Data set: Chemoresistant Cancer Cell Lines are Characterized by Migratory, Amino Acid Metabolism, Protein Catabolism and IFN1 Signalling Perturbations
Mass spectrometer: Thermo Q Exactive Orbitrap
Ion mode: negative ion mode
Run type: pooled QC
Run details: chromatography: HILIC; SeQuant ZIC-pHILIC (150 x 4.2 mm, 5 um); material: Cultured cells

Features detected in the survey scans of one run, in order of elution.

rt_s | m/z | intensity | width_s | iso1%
897 | 402.8714 | 7.9e5 | 15 | -
897 | 424.9014 | 6.4e5 | 15 | -
897 | 456.8367 | 6.2e5 | 9 | -
897 | 442.6764 | 5.3e5 | 11 | -
897 | 500.6350 | 4.2e5 | 20 | -
897 | 366.9416 | 3.9e5 | 6 | -
897 | 147.0658 | 3.7e5 | 6 | -
898 | 237.0143 | 2.5e6 | 41 | -
898 | 272.9913 | 1.5e6 | 16 | -
898 | 233.9962 | 9.6e5 | 11 | -
898 | 311.9399 | 8.4e5 | 12 | -
898 | 251.0258 | 7.6e5 | 14 | -
898 | 156.0300 | 6.3e5 | 10 | -
898 | 417.0773 | 5.2e5 | 12 | -
898 | 448.8806 | 5.1e5 | 15 | -
898 | 554.7641 | 5.1e5 | 11 | -
898 | 370.9585 | 5.1e5 | 18 | -
898 | 378.9719 | 5.0e5 | 13 | -
898 | 291.9550 | 4.8e5 | 12 | -
898 | 212.8763 | 4.6e5 | 18 | -
898 | 268.7856 | 4.5e5 | 8 | -
898 | 552.7681 | 4.3e5 | 15 | -
898 | 371.8947 | 4.2e5 | 5 | -
899 | 231.9991 | 2.6e6 | 12 | -
899 | 318.9370 | 2.6e6 | 13 | -
899 | 320.9343 | 2.2e6 | 13 | -
899 | 196.0224 | 2.1e6 | 12 | -
899 | 273.0077 | 2.1e6 | 15 | -
899 | 325.1247 | 2.1e6 | 10 | -
899 | 127.0510 | 2.0e6 | 12 | -
899 | 376.8953 | 2.0e6 | 12 | -
899 | 229.0438 | 1.7e6 | 13 | -
899 | 380.8897 | 1.3e6 | 11 | -
899 | 342.9167 | 1.3e6 | 16 | -
899 | 274.9881 | 1.2e6 | 14 | -
899 | 226.9993 | 9.8e5 | 14 | -
899 | 114.0194 | 9.5e5 | 11 | -
899 | 322.9532 | 9.0e5 | 17 | -
899 | 100.0013 | 8.3e5 | 70 | -
899 | 313.9369 | 6.2e5 | 11 | -
899 | 426.8982 | 6.1e5 | 15 | -
899 | 264.9730 | 5.9e5 | 15 | -
899 | 249.0467 | 5.8e5 | 9 | -
899 | 266.9923 | 4.9e5 | 11 | -
899 | 234.9515 | 4.4e5 | 6 | -
899 | 167.8363 | 4.4e5 | 18 | -
899 | 349.9131 | 4.4e5 | 4 | -
900 | 207.0360 | 2.9e6 | 15 | -
900 | 378.8925 | 2.8e6 | 12 | -
900 | 282.9606 | 1.9e6 | 12 | -
900 | 340.9187 | 1.6e6 | 13 | -
900 | 264.9944 | 1.5e6 | 15 | -
900 | 183.0351 | 1.1e6 | 11 | -
900 | 438.8479 | 1.0e6 | 12 | -
900 | 215.0667 | 9.9e5 | 18 | -
900 | 451.9956 | 9.9e5 | 14 | -
900 | 219.0340 | 9.8e5 | 16 | -
900 | 434.8546 | 9.2e5 | 14 | -
900 | 344.9134 | 8.1e5 | 7 | -
900 | 215.0045 | 7.3e5 | 8 | -
900 | 175.0379 | 6.5e5 | 13 | -
900 | 218.8775 | 5.9e5 | 25 | -
900 | 356.9900 | 5.6e5 | 11 | -
900 | 96.9803 | 5.1e5 | 24 | -
900 | 544.8116 | 5.0e5 | 10 | -
900 | 358.0603 | 4.4e5 | 7 | -
900 | 390.9032 | 4.2e5 | 7 | -
900 | 92.9375 | 4.2e5 | 15 | -
901 | 181.0382 | 3.1e6 | 12 | -
901 | 102.0557 | 1.6e6 | 12 | -
901 | 284.9579 | 1.1e6 | 14 | -
901 | 509.9543 | 1.0e6 | 9 | -
901 | 174.9306 | 7.6e5 | 28 | -
901 | 289.9577 | 7.3e5 | 13 | -
901 | 567.9132 | 6.8e5 | 7 | -
901 | 115.0034 | 5.7e5 | 13 | -
901 | 372.0546 | 5.5e5 | 6 | -
901 | 236.0148 | 5.0e5 | 16 | -
901 | 566.7795 | 4.3e5 | 10 | -
901 | 219.0037 | 4.0e5 | 41 | -
902 | 314.0967 | 1.2e6 | 8 | -
902 | 398.8774 | 1.2e6 | 14 | -
902 | 348.0909 | 1.2e6 | 9 | -
902 | 215.0540 | 1.2e6 | 39 | -
902 | 336.0788 | 9.3e5 | 10 | -
902 | 322.9318 | 8.6e5 | 10 | -
902 | 326.1090 | 8.4e5 | 8 | -
902 | 394.0367 | 8.3e5 | 9 | -
902 | 569.9099 | 8.0e5 | 9 | -
902 | 324.9504 | 6.5e5 | 12 | -
902 | 143.9911 | 5.6e5 | 17 | -
902 | 443.8489 | 5.6e5 | 10 | -
902 | 577.7327 | 5.1e5 | 8 | -
902 | 147.0430 | 4.7e5 | 11 | -
902 | 571.9060 | 4.3e5 | 7 | -
902 | 132.0299 | 4.2e5 | 7 | -
902 | 332.9636 | 3.9e5 | 6 | -
902 | 134.8943 | 3.8e5 | 15 | -
903 | 265.9784 | 2.5e6 | 12 | -
903 | 399.8615 | 1.7e6 | 12 | -
